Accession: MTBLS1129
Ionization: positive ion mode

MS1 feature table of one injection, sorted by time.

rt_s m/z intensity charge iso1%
292 365.277 5.9e3 - -
292 257.975 3.8e3 - -
292 218.148 5.3e3 - -
292 643.251 3.3e3 - -
292 240.232 3.3e3 - -
292 255.157 3.7e3 - -
293 290.941 3.3e3 - -
294 208.943 6.5e3 - -
294 256.263 3.2e3 - -
294 177.951 5.2e3 - -
294 350.139 3.9e3 - -
294 282.903 3.7e3 - -
294 171.139 3.6e3 - -
294 255.942 1.2e4 - -
294 134.117 6.2e3 - -
295 229.139 3.4e3 - -
296 255.945 1.2e4 - -
296 318.301 3.4e3 - -
297 257.975 3.5e3 - -
298 344.220 7.2e3 - -
298 616.426 1.9e4 1 7
298 614.181 1.7e4 1 38
298 700.127 7.8e3 1 40
298 357.085 6.2e3 2 46
298 336.569 4.4e3 2 44
298 344.216 7.4e3 - -
298 684.167 6.4e3 - -
298 348.079 5.3e3 2 45
299 149.023 3.3e3 - -
299 245.077 6.0e3 - -
299 385.305 5.0e3 1 29
300 605.549 5.0e3 - -
300 290.945 3.9e3 - -
301 198.939 1.5e4 - -
301 188.918 1.4e4 - -
301 316.054 1.2e4 - -
301 318.877 1.2e4 - -
301 273.956 6.3e3 - -
301 100.112 5.2e3 - -
301 280.092 5.2e3 - -
301 77.037 4.5e3 - -
301 229.142 3.7e3 - -
301 110.008 1.7e4 - -
301 158.961 1.1e4 - -
301 282.907 3.9e3 - -
301 272.257 9.8e3 - -
301 236.999 5.5e3 - -
303 215.092 5.1e3 - -
303 282.903 4.2e3 - -
304 257.979 3.5e3 - -
304 256.954 3.8e3 - -
305 627.533 5.1e3 - -
305 290.941 3.4e3 - -
305 605.545 5.2e3 - -
306 443.234 4.3e3 - -
306 244.264 5.2e3 - -
306 537.205 1.9e4 1 21
306 255.945 1.2e4 - -
307 535.205 1.6e4 1 24
307 318.106 1.1e4 1 17
307 494.237 4.5e3 - -
308 219.896 3.5e3 - -
309 168.025 3.7e3 - -
309 214.251 1.3e4 - -
309 475.237 6.4e3 1 27
310 475.244 6.1e3 1 28
310 251.000 3.8e3 - -
310 348.988 7.5e3 - -
310 350.985 6.7e3 - -
310 282.903 4.1e3 - -
310 327.008 3.8e3 - -
310 329.002 3.6e3 - -
311 177.952 4.7e3 - -
311 256.299 7.5e3 - -
311 327.177 5.6e3 - -
311 255.942 1.2e4 - -
312 129.978 4.1e3 - -
312 237.002 5.6e3 - -
312 388.307 5.0e3 1 25
312 255.010 3.4e3 - -
313 230.246 2.6e4 1 13
313 228.267 5.8e3 - -
313 229.139 3.8e3 - -
315 272.933 8.7e3 - -
315 627.536 5.5e3 - -
315 219.896 3.4e3 - -
316 126.990 5.0e3 - -
316 239.966 8.9e3 - -
316 272.936 8.1e3 - -
316 231.907 7.6e3 - -
317 238.216 6.0e3 - -
317 839.466 5.7e3 - -
317 839.861 3.7e3 - -
317 839.662 5.1e3 - -
317 839.261 4.1e3 - -
318 256.954 3.9e3 - -
318 176.554 3.6e3 - -
319 298.273 1.5e4 1 22
319 320.256 7.8e3 - -
319 174.127 1.7e4 1 15
